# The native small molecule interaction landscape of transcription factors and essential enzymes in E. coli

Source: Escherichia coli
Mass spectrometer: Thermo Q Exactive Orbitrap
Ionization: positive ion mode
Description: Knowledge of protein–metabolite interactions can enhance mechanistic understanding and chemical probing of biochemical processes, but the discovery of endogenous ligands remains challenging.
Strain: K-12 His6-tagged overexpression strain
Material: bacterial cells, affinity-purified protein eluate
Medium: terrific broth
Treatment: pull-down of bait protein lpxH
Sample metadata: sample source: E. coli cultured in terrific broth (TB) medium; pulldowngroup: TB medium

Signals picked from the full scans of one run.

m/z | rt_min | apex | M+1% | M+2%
262.099 | 1.06 | 1.0e5 | - | -
296.917 | 1.08 | 6.7e6 | 6 | 2
124.109 | 1.08 | 4.6e6 | - | -
610.864 | 1.08 | 1.7e6 | 12 | -
497.988 | 1.08 | 1.7e6 | 9 | -
408.868 | 1.08 | 1.3e6 | - | -
563.960 | 1.08 | 1.3e6 | - | -
342.897 | 1.08 | 1.3e6 | - | -
358.917 | 1.08 | 1.0e6 | - | -
603.952 | 1.08 | 9.8e5 | 11 | -
316.920 | 1.08 | 6.1e5 | - | -
514.832 | 1.08 | 5.6e5 | - | -
669.924 | 1.08 | 5.0e5 | - | -
687.960 | 1.08 | 5.0e5 | - | -
405.880 | 1.08 | 4.6e5 | - | -
749.961 | 1.08 | 4.1e5 | - | -
603.978 | 1.08 | 4.0e5 | - | -
709.942 | 1.08 | 3.8e5 | - | -
445.872 | 1.08 | 3.7e5 | - | -
422.884 | 1.08 | 3.2e5 | - | -
1118.701 | 1.08 | 3.0e5 | - | -
566.804 | 1.08 | 2.9e5 | - | -
235.335 | 1.08 | 2.6e5 | - | -
731.924 | 1.08 | 2.5e5 | - | -
314.055 | 1.08 | 2.4e5 | - | -
554.849 | 1.08 | 2.4e5 | - | -
448.886 | 1.08 | 2.4e5 | - | -
1388.683 | 1.08 | 2.3e5 | - | -
1085.887 | 1.08 | 2.2e5 | - | -
598.815 | 1.08 | 2.1e5 | - | -
855.924 | 1.08 | 1.9e5 | - | -
1253.850 | 1.08 | 1.8e5 | - | -
190.953 | 1.08 | 1.7e5 | - | -
775.888 | 1.08 | 1.7e5 | - | -
392.050 | 1.08 | 1.7e5 | - | -
660.815 | 1.08 | 1.6e5 | - | -
1038.665 | 1.08 | 1.6e5 | - | -
413.265 | 1.08 | 1.5e5 | - | -
128.953 | 1.10 | 2.0e8 | 1 | 1
234.917 | 1.10 | 7.7e7 | 2 | 1
274.909 | 1.10 | 7.3e7 | 2 | 1
340.881 | 1.10 | 3.7e7 | 4 | 2
168.945 | 1.10 | 3.3e7 | 1 | 1
380.873 | 1.10 | 2.2e7 | 4 | 2
446.845 | 1.10 | 1.6e7 | 5 | 2
318.899 | 1.10 | 1.4e7 | 5 | 2
402.881 | 1.10 | 1.0e7 | 5 | 3
486.838 | 1.10 | 9.6e6 | 5 | 3
424.863 | 1.10 | 9.3e6 | 6 | 3
552.809 | 1.10 | 8.2e6 | 6 | 2
208.938 | 1.10 | 6.9e6 | 2 | -
486.863 | 1.10 | 6.5e6 | 6 | 3
570.846 | 1.10 | 5.2e6 | 7 | -
508.846 | 1.10 | 4.7e6 | 6 | -
464.882 | 1.10 | 4.4e6 | 6 | 3
530.827 | 1.10 | 4.0e6 | 8 | 3
380.899 | 1.10 | 4.0e6 | 6 | 4
252.927 | 1.10 | 4.0e6 | - | -
548.864 | 1.10 | 3.9e6 | 9 | 4
526.882 | 1.10 | 3.8e6 | 8 | 4
592.827 | 1.10 | 3.7e6 | 8 | 5
658.772 | 1.10 | 3.5e6 | 7 | 5
654.828 | 1.10 | 3.5e6 | 11 | 5
632.846 | 1.10 | 3.4e6 | 9 | 6
636.791 | 1.10 | 3.3e6 | 6 | 4
716.828 | 1.10 | 3.0e6 | 9 | -
420.866 | 1.10 | 2.9e6 | - | -
676.810 | 1.10 | 2.9e6 | 9 | 5
354.894 | 1.10 | 2.7e6 | - | -
698.791 | 1.10 | 2.7e6 | 10 | 5
302.904 | 1.10 | 2.1e6 | 7 | -
358.891 | 1.10 | 1.8e6 | - | -
800.810 | 1.10 | 1.8e6 | 13 | 8
738.810 | 1.10 | 1.7e6 | 10 | -
884.792 | 1.10 | 1.7e6 | 16 | 11
968.774 | 1.10 | 1.6e6 | 19 | 6
782.773 | 1.10 | 1.6e6 | - | -
906.774 | 1.10 | 1.5e6 | 17 | 8
212.935 | 1.10 | 1.5e6 | - | -
694.846 | 1.10 | 1.5e6 | 12 | 6
822.792 | 1.10 | 1.5e6 | 12 | -
1136.738 | 1.10 | 1.4e6 | 17 | 10
804.757 | 1.10 | 1.3e6 | - | -
954.683 | 1.10 | 1.3e6 | - | -
1220.721 | 1.10 | 1.1e6 | 17 | -
698.765 | 1.10 | 1.1e6 | - | -
236.933 | 1.10 | 1.0e6 | - | -
1074.738 | 1.10 | 9.8e5 | 18 | -
826.737 | 1.10 | 9.1e5 | 11 | -
932.701 | 1.10 | 8.9e5 | - | -
448.862 | 1.10 | 8.3e5 | - | -
928.756 | 1.10 | 8.2e5 | 22 | -
778.828 | 1.10 | 8.0e5 | - | -
976.664 | 1.10 | 7.5e5 | - | -
1326.685 | 1.10 | 7.1e5 | - | -
498.014 | 1.10 | 7.0e5 | - | -
1242.703 | 1.10 | 6.7e5 | - | -
1012.738 | 1.10 | 6.2e5 | - | -
844.773 | 1.10 | 6.0e5 | - | -
554.825 | 1.10 | 5.9e5 | - | -
